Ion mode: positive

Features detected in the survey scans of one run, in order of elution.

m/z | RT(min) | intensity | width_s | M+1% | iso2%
140.999 | 12.87 | 2.5e1 | 3 | - | -
165.984 | 12.91 | 1.6e1 | 9 | - | -
546.288 | 12.95 | 5.8e1 | 10 | - | -
545.358 | 12.95 | 2.2e1 | 4 | - | -
243.875 | 12.95 | 2.1e1 | 7 | - | -
223.985 | 12.95 | 1.5e1 | 7 | - | -
693.415 | 12.95 | 4.9e1 | 6 | - | -
466.695 | 12.95 | 2.5e1 | 5 | - | -
491.244 | 12.96 | 2.7e1 | 5 | - | -
509.255 | 12.97 | 4.6e1 | 7 | - | -
550.386 | 12.97 | 4.1e1 | 4 | - | -
892.472 | 12.97 | 1.9e1 | 8 | - | -
336.241 | 12.97 | 1.8e1 | 4 | - | -
713.437 | 12.98 | 1.9e1 | 6 | - | -
898.401 | 12.98 | 1.9e1 | 5 | - | -
158.008 | 12.98 | 1.4e1 | 3 | - | -
154.990 | 12.98 | 1.4e1 | 6 | - | -
694.400 | 12.99 | 2.4e1 | 4 | - | -
491.250 | 12.99 | 2.4e1 | 5 | - | -
903.398 | 13.00 | 1.4e1 | 4 | - | -
588.326 | 13.01 | 5.1e1 | 7 | - | -
466.683 | 13.01 | 3.0e1 | 7 | - | -
634.407 | 13.01 | 1.9e1 | 3 | - | -
156.992 | 13.01 | 1.4e1 | 4 | - | -
100.513 | 13.02 | 5.0e1 | 71 | - | -
546.274 | 13.02 | 4.7e1 | 6 | - | -
334.296 | 13.02 | 1.8e1 | 9 | - | -
335.246 | 13.03 | 6.6e1 | 16 | - | -
271.075 | 13.03 | 3.4e1 | 4 | - | -
112.522 | 13.03 | 2.9e1 | 8 | - | -
531.219 | 13.03 | 2.8e1 | 3 | - | -
929.354 | 13.03 | 2.1e1 | 10 | - | -
694.412 | 13.04 | 2.8e1 | 3 | - | -
165.989 | 13.04 | 1.7e1 | 13 | - | -
101.074 | 13.04 | 1.6e1 | 3 | - | -
158.966 | 13.05 | 1.8e1 | 3 | - | -
901.403 | 13.06 | 4.8e1 | 5 | 87 | -
464.186 | 13.06 | 4.3e1 | 5 | - | -
335.139 | 13.06 | 2.0e1 | 5 | - | -
659.313 | 13.06 | 7.9e1 | 5 | - | -
595.269 | 13.06 | 4.0e1 | 5 | - | -
713.406 | 13.06 | 2.8e1 | 7 | - | -
812.399 | 13.06 | 2.3e1 | 4 | - | -
693.405 | 13.07 | 6.7e1 | 6 | - | -
335.238 | 13.07 | 6.0e1 | 4 | - | -
649.350 | 13.07 | 1.8e1 | 7 | - | -
977.343 | 13.07 | 1.5e1 | 3 | - | -
271.181 | 13.08 | 4.0e1 | 7 | - | -
271.082 | 13.08 | 3.2e1 | 3 | - | -
158.960 | 13.08 | 2.7e1 | 5 | - | -
140.995 | 13.08 | 2.5e1 | 7 | - | -
100.514 | 13.09 | 4.8e1 | 12 | - | -
466.692 | 13.10 | 4.1e1 | 7 | 78 | -
869.399 | 13.10 | 1.8e1 | 3 | - | -
678.422 | 13.10 | 1.7e1 | 3 | - | -
714.408 | 13.10 | 1.5e1 | 7 | - | -
623.327 | 13.10 | 1.4e1 | 5 | - | -
111.524 | 13.11 | 4.8e1 | 39 | - | -
186.971 | 13.11 | 3.0e1 | 5 | - | -
101.077 | 13.12 | 1.8e1 | 12 | - | -
891.489 | 13.12 | 4.1e1 | 4 | - | -
340.340 | 13.12 | 2.4e1 | 7 | - | -
143.962 | 13.13 | 4.3e1 | 18 | - | -
142.993 | 13.13 | 1.9e1 | 7 | - | -
634.401 | 13.13 | 1.5e1 | 4 | - | -
464.195 | 13.14 | 2.3e1 | 5 | - | -
457.201 | 13.16 | 4.2e1 | 6 | - | -
493.140 | 13.17 | 2.1e1 | 6 | - | -
279.193 | 13.17 | 1.3e1 | 5 | - | -
546.364 | 13.17 | 2.4e1 | 5 | - | -
139.990 | 13.18 | 6.8e1 | 37 | - | -
115.970 | 13.18 | 3.3e1 | 20 | - | -
182.963 | 13.19 | 2.8e1 | 5 | - | -
158.964 | 13.20 | 2.5e1 | 7 | - | -
112.522 | 13.25 | 3.3e1 | 19 | - | -
100.514 | 13.27 | 6.5e1 | 58 | - | -
184.985 | 13.27 | 5.9e1 | 39 | - | -
435.227 | 13.27 | 4.9e1 | 10 | - | -
493.130 | 13.27 | 2.1e1 | 5 | - | -
138.976 | 13.27 | 1.4e1 | 7 | - | -
457.209 | 13.28 | 5.6e1 | 14 | - | -
335.251 | 13.28 | 1.7e1 | 5 | - | -
435.236 | 13.31 | 5.1e1 | 2 | - | -
779.381 | 13.31 | 1.6e1 | 4 | - | -
545.342 | 13.32 | 2.8e1 | 6 | - | -
145.956 | 13.33 | 1.8e1 | 5 | - | -
117.963 | 13.33 | 1.4e1 | 6 | - | -
115.970 | 13.34 | 2.7e1 | 11 | - | -
110.023 | 13.35 | 2.6e1 | 27 | - | -
101.075 | 13.35 | 2.0e1 | 10 | - | -
243.884 | 13.35 | 1.8e1 | 5 | - | -
158.964 | 13.36 | 2.5e1 | 7 | - | -
142.994 | 13.36 | 1.8e1 | 8 | - | -
100.018 | 13.36 | 1.5e1 | 10 | - | -
184.985 | 13.37 | 5.0e1 | 6 | - | -
140.996 | 13.37 | 3.6e1 | 10 | - | -
509.258 | 13.38 | 5.6e1 | 6 | - | -
779.397 | 13.38 | 1.8e1 | 8 | - | -
354.258 | 13.39 | 2.9e1 | 6 | - | -
540.147 | 13.39 | 1.6e1 | 4 | - | -
112.518 | 13.39 | 2.8e1 | 7 | - | -
457.205 | 13.40 | 2.9e1 | 5 | - | -
270.088 | 13.40 | 2.8e1 | 5 | - | -
186.975 | 13.40 | 2.7e1 | 8 | - | -
541.141 | 13.40 | 2.6e1 | 3 | - | -
113.971 | 13.40 | 2.0e1 | 5 | - | -
137.967 | 13.40 | 1.8e1 | 15 | - | -
186.979 | 13.42 | 2.9e1 | 5 | - | -
483.236 | 13.44 | 5.6e1 | 5 | - | -
510.256 | 13.44 | 2.3e1 | 5 | - | -
537.156 | 13.45 | 2.1e1 | 6 | - | -
565.166 | 13.45 | 1.9e1 | 7 | - | -
615.357 | 13.45 | 1.8e1 | 10 | - | -
302.963 | 13.46 | 4.0e1 | 8 | - | -
965.460 | 13.46 | 2.9e1 | 5 | - | -
336.312 | 13.47 | 6.7e1 | 13 | - | -
541.155 | 13.47 | 3.6e1 | 10 | - | -
113.969 | 13.47 | 1.5e1 | 3 | - | -
483.246 | 13.48 | 5.8e1 | 14 | - | -
290.600 | 13.48 | 3.2e1 | 5 | - | -
115.967 | 13.48 | 2.8e1 | 5 | - | -
141.000 | 13.49 | 4.2e1 | 4 | - | -
917.450 | 13.49 | 1.9e1 | 4 | - | -
509.251 | 13.50 | 5.8e1 | 7 | - | -
466.244 | 13.50 | 4.6e1 | 13 | - | -
448.228 | 13.50 | 3.9e1 | 17 | - | -
464.185 | 13.50 | 1.9e1 | 5 | - | -
616.368 | 13.50 | 1.9e1 | 10 | - | -
101.072 | 13.50 | 1.8e1 | 4 | - | -
270.088 | 13.51 | 4.9e1 | 8 | - | -
243.878 | 13.51 | 3.0e1 | 11 | - | -
271.088 | 13.51 | 1.8e1 | 3 | - | -
894.414 | 13.51 | 1.5e1 | 5 | - | -
529.353 | 13.52 | 4.4e1 | 9 | - | -
302.968 | 13.52 | 4.4e1 | 3 | - | -
537.164 | 13.52 | 3.5e1 | 9 | - | -
435.221 | 13.52 | 2.8e1 | 3 | - | -
223.983 | 13.52 | 2.2e1 | 5 | - | -
473.235 | 13.53 | 7.2e1 | 15 | - | -
241.873 | 13.53 | 2.0e1 | 6 | - | -
889.447 | 13.53 | 1.4e1 | 5 | - | -
536.137 | 13.54 | 1.4e1 | 8 | - | -
243.882 | 13.55 | 2.5e1 | 4 | - | -
510.257 | 13.55 | 2.4e1 | 3 | - | -
304.964 | 13.55 | 2.0e1 | 3 | - | -
113.966 | 13.55 | 1.9e1 | 4 | - | -
966.454 | 13.55 | 1.4e1 | 7 | - | -
578.153 | 13.56 | 1.6e1 | 4 | - | -
335.243 | 13.56 | 1.3e1 | 3 | - | -
509.260 | 13.56 | 6.6e1 | 14 | - | -
531.231 | 13.56 | 4.1e1 | 6 | - | -
633.362 | 13.56 | 1.7e1 | 6 | - | -
893.415 | 13.57 | 3.7e1 | 4 | - | -
888.466 | 13.57 | 2.6e1 | 8 | - | -
991.465 | 13.58 | 1.5e1 | 4 | - | -
290.597 | 13.59 | 3.0e1 | 4 | - | -
547.358 | 13.59 | 1.6e1 | 8 | - | -
457.208 | 13.61 | 3.8e1 | 8 | - | -
110.022 | 13.61 | 2.1e1 | 41 | - | -
245.870 | 13.61 | 1.4e1 | 6 | - | -
541.151 | 13.61 | 4.8e1 | 5 | - | -
418.223 | 13.61 | 4.1e1 | 4 | - | -
448.237 | 13.61 | 3.5e1 | 5 | - | -
917.438 | 13.61 | 2.7e1 | 10 | - | -
483.238 | 13.62 | 6.1e1 | 11 | - | -
464.190 | 13.62 | 2.3e1 | 4 | - | -
531.237 | 13.63 | 4.5e1 | 22 | - | -
141.000 | 13.63 | 3.3e1 | 5 | - | -
540.159 | 13.63 | 3.1e1 | 9 | - | -
918.404 | 13.63 | 1.5e1 | 5 | - | -
302.966 | 13.64 | 4.4e1 | 11 | - | -
435.227 | 13.64 | 2.2e1 | 6 | - | -
966.421 | 13.64 | 1.9e1 | 7 | - | -
270.089 | 13.65 | 4.9e1 | 3 | - | -
531.244 | 13.65 | 3.8e1 | 4 | - | -
304.963 | 13.65 | 1.5e1 | 3 | - | -
457.198 | 13.67 | 4.3e1 | 4 | - | -
536.147 | 13.67 | 2.0e1 | 3 | - | -
565.157 | 13.67 | 1.7e1 | 8 | - | -
156.990 | 13.67 | 1.6e1 | 7 | - | -
509.254 | 13.67 | 4.4e1 | 6 | - | -
140.997 | 13.67 | 4.3e1 | 12 | - | -
101.074 | 13.67 | 2.1e1 | 16 | - | -
245.874 | 13.67 | 1.5e1 | 4 | - | -
537.163 | 13.68 | 2.6e1 | 5 | - | -
271.087 | 13.68 | 2.1e1 | 5 | - | -
641.071 | 13.69 | 1.7e1 | 5 | - | -
270.082 | 13.72 | 3.7e1 | 7 | - | -
243.881 | 13.72 | 2.7e1 | 5 | - | -
112.521 | 13.72 | 2.8e1 | 16 | - | -
457.207 | 13.75 | 4.8e1 | 8 | - | -
491.141 | 13.76 | 3.4e1 | 10 | - | -
223.982 | 13.76 | 2.3e1 | 3 | - | -
241.883 | 13.76 | 1.6e1 | 4 | - | -
263.229 | 13.77 | 5.2e1 | 14 | - | -
333.124 | 13.77 | 1.9e1 | 8 | - | -
563.353 | 13.80 | 3.2e1 | 7 | - | -
545.347 | 13.82 | 4.6e1 | 11 | 56 | -
418.218 | 13.82 | 3.4e1 | 5 | - | -
517.354 | 13.82 | 1.7e1 | 4 | - | -
748.380 | 13.83 | 2.1e1 | 3 | - | -
143.963 | 13.83 | 5.2e1 | 25 | - | -
165.988 | 13.83 | 2.1e1 | 18 | - | -
113.966 | 13.83 | 2.0e1 | 6 | - | -
280.252 | 13.83 | 1.5e1 | 4 | - | -
564.349 | 13.83 | 1.4e1 | 4 | - | -
145.960 | 13.85 | 1.8e1 | 5 | - | -
144.984 | 13.86 | 1.4e1 | 7 | - | -
457.205 | 13.88 | 3.7e1 | 4 | 27 | -
115.970 | 13.88 | 2.7e1 | 24 | - | -
182.962 | 13.89 | 3.1e1 | 10 | - | -
142.992 | 13.89 | 1.9e1 | 6 | - | -
117.962 | 13.89 | 1.5e1 | 10 | - | -
112.521 | 13.91 | 3.6e1 | 39 | - | -
223.987 | 13.91 | 2.6e1 | 12 | - | -
145.955 | 13.91 | 2.3e1 | 7 | - | -
571.441 | 13.94 | 1.8e1 | 4 | - | -
491.141 | 13.94 | 2.3e1 | 6 | - | -
113.968 | 13.94 | 1.7e1 | 9 | - | -
184.987 | 13.96 | 5.8e1 | 2 | - | -
550.345 | 13.96 | 2.8e1 | 4 | - | -
633.373 | 13.98 | 2.7e1 | 5 | - | -
140.997 | 13.99 | 4.3e1 | 17 | - | -
600.379 | 13.99 | 3.2e1 | 3 | - | -
245.874 | 13.99 | 2.0e1 | 6 | - | -
182.965 | 14.00 | 3.9e1 | 8 | - | -
115.967 | 14.00 | 2.4e1 | 3 | - | -
101.073 | 14.00 | 2.2e1 | 6 | - | -
457.197 | 14.01 | 3.4e1 | 4 | - | -
145.959 | 14.01 | 2.7e1 | 9 | - | -
317.197 | 14.02 | 1.4e1 | 7 | - | -
184.984 | 14.05 | 6.5e1 | 6 | - | -
263.229 | 14.05 | 6.7e1 | 10 | - | -
115.971 | 14.07 | 2.6e1 | 7 | - | -
101.512 | 14.07 | 1.4e1 | 7 | - | -
417.214 | 14.08 | 5.6e1 | 3 | - | -
243.879 | 14.08 | 3.6e1 | 9 | - | -
264.234 | 14.08 | 1.9e1 | 5 | - | -
355.269 | 14.09 | 4.2e1 | 6 | - | -
101.077 | 14.10 | 2.5e1 | 10 | - | -
725.565 | 14.10 | 2.0e1 | 5 | - | -
223.985 | 14.10 | 2.0e1 | 5 | - | -
353.306 | 14.11 | 7.1e1 | 6 | - | -
616.374 | 14.12 | 3.0e1 | 3 | - | -
339.129 | 14.12 | 2.6e1 | 5 | - | -
261.214 | 14.13 | 5.3e1 | 11 | - | -
333.132 | 14.13 | 4.6e1 | 9 | - | -
235.162 | 14.13 | 2.7e1 | 7 | - | -
281.236 | 14.13 | 2.2e1 | 6 | - | -
453.367 | 14.13 | 2.2e1 | 5 | - | -
480.418 | 14.13 | 1.3e1 | 6 | - | -
141.984 | 14.14 | 3.7e1 | 5 | - | -
332.134 | 14.14 | 2.9e1 | 8 | - | -
195.138 | 14.14 | 2.0e1 | 3 | - | -
281.225 | 14.15 | 2.5e1 | 6 | - | -
223.163 | 14.16 | 1.6e1 | 5 | - | -
1045.524 | 14.17 | 7.7e1 | 5 | 73 | -
184.983 | 14.17 | 4.5e1 | 6 | - | -
109.103 | 14.17 | 1.5e1 | 8 | - | -
336.137 | 14.18 | 4.7e1 | 2 | - | -
272.078 | 14.18 | 2.9e1 | 3 | - | -
726.357 | 14.19 | 2.9e1 | 4 | - | -
386.172 | 14.20 | 4.4e1 | 4 | - | -
537.164 | 14.20 | 2.8e1 | 7 | - | -
609.303 | 14.20 | 2.8e1 | 4 | - | -
692.355 | 14.20 | 2.4e1 | 5 | - | -
1048.511 | 14.20 | 2.2e1 | 5 | - | -
871.250 | 14.20 | 1.5e1 | 3 | - | -
269.078 | 14.21 | 2.7e1 | 9 | - | -
484.250 | 14.21 | 2.0e1 | 4 | - | -
811.469 | 14.21 | 7.2e1 | 6 | - | -
708.348 | 14.21 | 5.1e1 | 6 | - | -
764.330 | 14.21 | 5.0e1 | 8 | - | -
186.983 | 14.21 | 2.6e1 | 6 | - | -
489.333 | 14.21 | 2.5e1 | 2 | - | -
624.797 | 14.21 | 1.9e1 | 8 | - | -
654.231 | 14.21 | 1.9e1 | 6 | - | -
434.218 | 14.21 | 1.8e1 | 4 | - | -
487.310 | 14.22 | 4.2e1 | 5 | - | -
767.333 | 14.23 | 7.8e1 | 5 | - | -
811.459 | 14.23 | 6.9e1 | 5 | - | -
741.861 | 14.23 | 5.4e1 | 5 | - | -
624.275 | 14.23 | 3.4e1 | 4 | - | -
754.459 | 14.23 | 2.3e1 | 5 | - | -
616.778 | 14.23 | 2.2e1 | 4 | - | -
1247.535 | 14.23 | 2.1e1 | 8 | - | -
1248.575 | 14.23 | 1.5e1 | 5 | - | -
387.163 | 14.23 | 1.5e1 | 5 | - | -
1094.574 | 14.24 | 7.6e1 | 6 | 116 | -
385.671 | 14.24 | 7.1e1 | 10 | - | -
749.376 | 14.24 | 7.0e1 | 11 | - | -
1250.550 | 14.24 | 6.9e1 | 6 | - | -
649.358 | 14.24 | 5.6e1 | 8 | - | -
513.361 | 14.24 | 4.9e1 | 5 | - | -
812.478 | 14.24 | 4.4e1 | 3 | - | -
661.290 | 14.24 | 3.3e1 | 7 | - | -
653.251 | 14.24 | 2.1e1 | 4 | - | -
803.308 | 14.24 | 1.8e1 | 5 | - | -
1009.911 | 14.24 | 1.5e1 | 7 | - | -
1251.536 | 14.25 | 6.7e1 | 6 | - | -
765.327 | 14.25 | 5.4e1 | 7 | - | -
561.302 | 14.25 | 4.8e1 | 7 | - | -
269.164 | 14.25 | 4.3e1 | 7 | - | -
807.313 | 14.25 | 3.8e1 | 9 | - | -
798.479 | 14.25 | 3.8e1 | 6 | - | -
552.383 | 14.25 | 2.8e1 | 6 | - | -
808.331 | 14.25 | 2.4e1 | 4 | - | -
1145.597 | 14.25 | 2.4e1 | 4 | - | -
767.838 | 14.25 | 1.7e1 | 4 | - | -
806.323 | 14.26 | 7.3e1 | 3 | - | -
769.335 | 14.26 | 5.2e1 | 7 | - | -
513.371 | 14.26 | 4.9e1 | 5 | - | -
1215.597 | 14.26 | 3.5e1 | 9 | 80 | -
869.244 | 14.26 | 3.5e1 | 7 | - | -
1195.656 | 14.26 | 3.3e1 | 3 | - | -
1450.730 | 14.26 | 3.0e1 | 5 | - | -
354.258 | 14.26 | 2.8e1 | 6 | - | -
254.082 | 14.26 | 2.5e1 | 5 | - | -
801.357 | 14.26 | 1.5e1 | 5 | - | -
272.083 | 14.27 | 2.3e1 | 5 | - | -
452.380 | 14.27 | 1.7e1 | 5 | - | -
562.292 | 14.27 | 4.1e1 | 5 | - | -
143.963 | 14.27 | 4.0e1 | 3 | - | -
253.175 | 14.27 | 3.1e1 | 5 | - | -
832.244 | 14.27 | 1.6e1 | 3 | - | -
665.362 | 14.27 | 1.5e1 | 4 | - | -
573.354 | 14.28 | 5.6e1 | 5 | - | -
624.290 | 14.28 | 2.3e1 | 3 | - | -
619.393 | 14.28 | 2.3e1 | 5 | - | -
233.141 | 14.28 | 1.8e1 | 2 | - | -
673.372 | 14.29 | 4.5e1 | 6 | - | -
597.354 | 14.29 | 3.8e1 | 5 | - | -
770.309 | 14.29 | 2.1e1 | 9 | - | -
484.252 | 14.29 | 1.9e1 | 5 | - | -
672.380 | 14.30 | 7.1e1 | 6 | - | -
581.357 | 14.31 | 6.2e1 | 6 | - | -
467.232 | 14.31 | 4.9e1 | 5 | - | -
264.234 | 14.31 | 3.9e1 | 8 | - | -
893.391 | 14.31 | 3.8e1 | 6 | - | -
317.197 | 14.31 | 3.1e1 | 5 | - | -
894.382 | 14.31 | 2.9e1 | 4 | - | -
243.880 | 14.31 | 2.7e1 | 5 | - | -
575.372 | 14.31 | 1.7e1 | 3 | - | -
312.253 | 14.32 | 5.9e1 | 11 | - | -
245.220 | 14.32 | 5.0e1 | 6 | - | -
487.331 | 14.32 | 2.1e1 | 3 | - | -
571.426 | 14.32 | 2.0e1 | 3 | - | -
538.502 | 14.32 | 1.7e1 | 5 | - | -
668.346 | 14.32 | 1.5e1 | 3 | - | -
778.465 | 14.32 | 1.4e1 | 3 | - | -
182.963 | 14.32 | 3.0e1 | 10 | - | -
632.360 | 14.32 | 2.0e1 | 5 | - | -
269.082 | 14.33 | 2.2e1 | 4 | - | -
537.156 | 14.34 | 4.5e1 | 8 | - | -
145.957 | 14.34 | 2.0e1 | 11 | - | -
291.591 | 14.34 | 2.0e1 | 6 | - | -
987.447 | 14.35 | 5.0e1 | 5 | - | -
143.959 | 14.35 | 4.6e1 | 7 | - | -
947.446 | 14.35 | 2.7e1 | 5 | - | -
543.157 | 14.35 | 2.1e1 | 4 | - | -
512.192 | 14.36 | 2.5e1 | 4 | - | -
100.019 | 14.36 | 2.1e1 | 10 | - | -
291.103 | 14.36 | 1.4e1 | 6 | - | -
417.209 | 14.37 | 3.6e1 | 5 | - | -
728.427 | 14.37 | 2.5e1 | 3 | - | -
145.960 | 14.38 | 2.3e1 | 4 | - | -
101.016 | 14.38 | 1.4e1 | 7 | - | -
139.993 | 14.38 | 7.2e1 | 18 | - | -
1023.363 | 14.38 | 3.4e1 | 4 | - | -
182.965 | 14.38 | 3.4e1 | 5 | - | -
101.075 | 14.38 | 2.4e1 | 6 | - | -
142.992 | 14.38 | 2.3e1 | 2 | - | -
765.401 | 14.38 | 1.5e1 | 5 | - | -
687.064 | 14.38 | 1.5e1 | 4 | - | -
578.152 | 14.39 | 3.7e1 | 4 | - | -
184.984 | 14.40 | 6.0e1 | 11 | - | -
270.586 | 14.40 | 4.8e1 | 5 | - | -
141.988 | 14.40 | 3.2e1 | 14 | - | -
947.459 | 14.40 | 3.1e1 | 3 | - | -
112.524 | 14.40 | 3.0e1 | 8 | - | -
271.588 | 14.40 | 2.9e1 | 4 | - | -
512.203 | 14.40 | 2.5e1 | 6 | 54 | -
571.436 | 14.40 | 1.8e1 | 6 | - | -
641.073 | 14.41 | 2.2e1 | 6 | - | -
223.986 | 14.41 | 2.1e1 | 4 | - | -
110.026 | 14.41 | 1.8e1 | 6 | - | -
540.382 | 14.41 | 1.4e1 | 6 | - | -
485.258 | 14.41 | 1.4e1 | 4 | - | -
540.515 | 14.42 | 1.5e1 | 6 | - | -
182.962 | 14.43 | 2.8e1 | 10 | - | -
506.451 | 14.43 | 2.3e1 | 4 | - | -
537.160 | 14.43 | 5.2e1 | 4 | - | -
245.873 | 14.43 | 1.9e1 | 4 | - | -
158.963 | 14.43 | 1.5e1 | 6 | - | -
543.391 | 14.43 | 1.4e1 | 3 | - | -
594.559 | 14.43 | 1.4e1 | 5 | - | -
1009.406 | 14.45 | 1.9e1 | 3 | - | -
480.432 | 14.45 | 1.4e1 | 4 | - | -
141.984 | 14.46 | 4.2e1 | 7 | - | -
433.214 | 14.46 | 3.8e1 | 6 | - | -
